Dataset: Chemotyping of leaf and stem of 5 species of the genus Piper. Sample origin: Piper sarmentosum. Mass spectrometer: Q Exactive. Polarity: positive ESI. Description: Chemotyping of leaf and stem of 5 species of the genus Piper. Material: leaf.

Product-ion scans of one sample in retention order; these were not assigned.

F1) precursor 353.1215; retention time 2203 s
172.1155/100 116.0532/75 204.0876/25 57.0707/15 88.0221/8 148.0252/6 59.9910/6

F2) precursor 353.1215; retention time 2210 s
172.1156/100 116.0533/75 204.0877/24 57.0707/14 88.0222/8 59.9911/7 148.0250/6

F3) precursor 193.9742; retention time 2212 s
59.0501/100 135.0442/92 130.0170/63 101.0604/59 60.0533/49 152.9482/43 170.9594/43 58.0659/28 108.9615/28 148.0272/23 177.1130/11 107.9602/9 170.9724/9 103.0760/8 149.0611/7 102.0231/7 165.9306/7 112.0068/6

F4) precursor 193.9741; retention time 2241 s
59.0500/100 135.0442/73 130.0169/48 108.9614/43 101.0602/41 60.0533/31 170.9584/31 152.9484/28 58.0659/21 107.9606/6 135.1171/5 117.0255/4

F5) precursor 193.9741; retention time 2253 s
59.0500/100 135.0441/78 130.0169/64 108.9615/48 170.9585/45 101.0603/43 60.0534/43 152.9489/32 58.0659/30 148.0277/12 135.1169/11 107.9600/8 173.9225/6 186.7865/6 60.0559/6 55.0355/5 67.8852/5 52.9020/5

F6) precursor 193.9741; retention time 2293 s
135.0443/100 59.0499/83 130.0172/58 101.0602/55 170.9587/39 60.0533/37 108.9618/33 152.9481/27 58.0659/22 148.0272/9 57.0342/9 112.0065/8 135.1165/6 103.0767/6 91.9342/6 136.1420/5

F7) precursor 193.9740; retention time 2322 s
59.0500/100 135.0443/87 130.0171/65 60.0533/47 101.0601/43 108.9617/34 170.9585/30 58.0659/27 152.9492/12 103.0763/7 112.0064/7 118.0945/6 102.0210/5 148.0277/5 177.1121/5 135.1174/5

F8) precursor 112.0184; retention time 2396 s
89.0025/100 98.0077/45 100.0115/6

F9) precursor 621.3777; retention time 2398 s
553.3901/100 313.1808/53 90.0919/24 105.0008/11 532.4124/8 561.2531/7

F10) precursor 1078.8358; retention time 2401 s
531.4083/100 105.0010/79 345.2097/17 85.1018/11 97.1018/10 273.1883/10 111.1173/9 123.0113/8 291.1988/7

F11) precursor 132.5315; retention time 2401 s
89.0026/100 98.0078/51 112.0184/20 117.9599/18 101.0116/8 88.0049/7 114.0918/7 79.9972/6 100.0147/5 86.0971/5 118.9677/4

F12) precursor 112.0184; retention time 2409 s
89.0025/100 98.0077/53 71.0610/8 83.0861/7 65.9837/6 58.0024/5

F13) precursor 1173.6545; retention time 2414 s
553.3903/100 313.1809/46 643.2531/28

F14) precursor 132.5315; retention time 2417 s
89.0026/100 98.0078/51 117.9598/17 112.0183/15 101.0117/7 114.0916/6 100.0146/6 79.9970/5 88.0048/5 118.9676/4

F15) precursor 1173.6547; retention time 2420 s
553.3904/100 313.1810/41 643.2529/28

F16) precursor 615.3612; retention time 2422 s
615.3607/100 329.1459/74 347.1561/27 401.1672/26 178.9688/24 243.1631/12 160.9583/10 89.0604/8 261.1743/8 370.1732/7 287.1357/7 375.1532/6 196.9791/6 297.1724/6 305.1458/6 133.0863/4 351.1848/4 311.1348/4

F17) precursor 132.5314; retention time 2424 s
89.0025/100 98.0077/58 112.0183/21 117.9598/16 101.0114/11 114.0916/7 88.0047/7 118.9683/5 97.0100/5 86.0971/5 100.0144/5 79.9972/4

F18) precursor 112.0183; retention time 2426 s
89.0024/100 98.0077/56 71.0609/5 79.0795/5

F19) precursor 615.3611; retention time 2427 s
615.3609/100 329.1460/81 401.1671/32 347.1564/31 178.9689/23 243.1635/12 160.9577/11 375.1510/9 89.0604/8 261.1743/8 311.1360/6 196.9798/6 305.1466/5 133.0862/5 370.1728/5 297.1741/5 351.1841/4 287.1355/4

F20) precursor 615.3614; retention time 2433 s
615.3610/100 329.1460/67 401.1675/32 347.1562/28 178.9690/21 160.9582/10 243.1635/10 261.1735/8 375.1506/8 89.0603/6 196.9790/6 297.1726/5 370.1735/5 133.0859/5 287.1343/5 311.1361/5 128.9860/4 351.1854/4

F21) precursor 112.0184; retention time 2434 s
89.0025/100 98.0076/29 101.8527/5

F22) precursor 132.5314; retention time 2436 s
89.0025/100 98.0078/48 112.0183/16 117.9598/16 101.0119/8 114.0919/7 88.0048/7

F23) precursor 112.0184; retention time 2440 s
89.0025/100 98.0078/66 70.0659/8 71.0610/6

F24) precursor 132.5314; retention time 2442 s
89.0025/100 98.0078/62 112.0183/19 117.9597/18 114.0918/11 101.0113/8 86.0971/7 79.9974/6 88.0049/5 100.0139/4

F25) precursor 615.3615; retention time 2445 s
615.3605/100 329.1458/81 347.1564/33 401.1674/32 178.9686/25 243.1634/16 89.0603/13 133.0862/11 160.9577/11 261.1745/11 375.1508/9 370.1721/7 287.1356/6 311.1358/6 297.1738/6 305.1452/5 196.9793/5 128.9860/5

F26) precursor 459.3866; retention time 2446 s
73.0291/100 71.0862/63 57.0707/55 459.3867/47 85.1018/43 273.1884/40 55.0186/21 241.2165/19 99.1174/9 219.1784/8 291.1995/8 169.1952/5

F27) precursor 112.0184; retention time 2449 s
89.0026/100 98.0077/37 71.0610/7 70.0659/6 101.0219/5 79.9975/4 60.0613/4

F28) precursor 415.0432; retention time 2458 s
415.0429/100 116.0532/57 172.1156/34 229.9730/15 57.0706/8 128.1436/7 88.0220/6 59.9910/6 286.0367/3

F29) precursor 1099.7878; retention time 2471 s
553.3904/100 313.1810/47 569.3679/17

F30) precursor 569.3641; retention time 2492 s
279.1933/100 329.1783/85 89.0604/11 133.0856/8 552.4568/7 313.1807/7 279.1592/6

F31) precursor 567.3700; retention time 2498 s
277.1776/100 327.1603/65 567.3693/62

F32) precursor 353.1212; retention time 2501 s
172.1155/100 116.0532/69 204.0876/24 57.0707/14 308.2947/12 59.9910/8 88.0221/7 148.0251/6

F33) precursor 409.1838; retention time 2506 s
172.1155/100 116.0532/43 204.0877/17 57.0707/13 59.9910/7

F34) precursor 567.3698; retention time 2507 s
277.1777/100 327.1602/58 567.3690/53

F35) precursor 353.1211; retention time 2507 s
172.1156/100 116.0532/72 204.0877/24 57.0707/15 59.9910/8 88.0222/8 148.0250/7

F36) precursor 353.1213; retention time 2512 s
172.1156/100 116.0532/75 204.0878/25 57.0707/14 59.9910/8 88.0222/8 148.0251/7

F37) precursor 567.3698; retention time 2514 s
277.1776/100 567.3684/49 327.1602/48

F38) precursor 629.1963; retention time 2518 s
372.1027/100 356.0711/91 355.0708/77 89.0603/58 223.0639/56 371.1015/55 91.0579/54 285.0100/40 73.0476/39 224.0645/35 133.0862/35 299.0617/34 286.0108/26 300.0634/25 446.1207/22 360.0284/20 415.2550/20 167.0560/17

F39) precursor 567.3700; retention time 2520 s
277.1777/100 567.3693/51 327.1603/42

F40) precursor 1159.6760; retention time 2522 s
629.2740/100 553.3903/33 313.1810/14

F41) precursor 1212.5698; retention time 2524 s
606.2842/100 607.2921/22 547.2712/17 459.2179/11 519.2390/7 574.2588/4

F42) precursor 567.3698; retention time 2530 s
277.1775/100 567.3689/51 327.1602/37 312.2977/4

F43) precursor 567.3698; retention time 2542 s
277.1776/100 567.3680/42 327.1603/26 313.1810/6

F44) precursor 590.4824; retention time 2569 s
60.0564/100 105.0009/29 545.4242/17 71.0862/7 57.0707/6 73.0291/5 85.1018/5

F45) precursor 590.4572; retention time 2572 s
60.0564/100 105.0009/23 545.4244/15 71.0862/6 57.0707/5 73.0292/4

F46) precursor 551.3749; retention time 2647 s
551.3743/100 311.1652/40 313.1808/36 261.1825/4
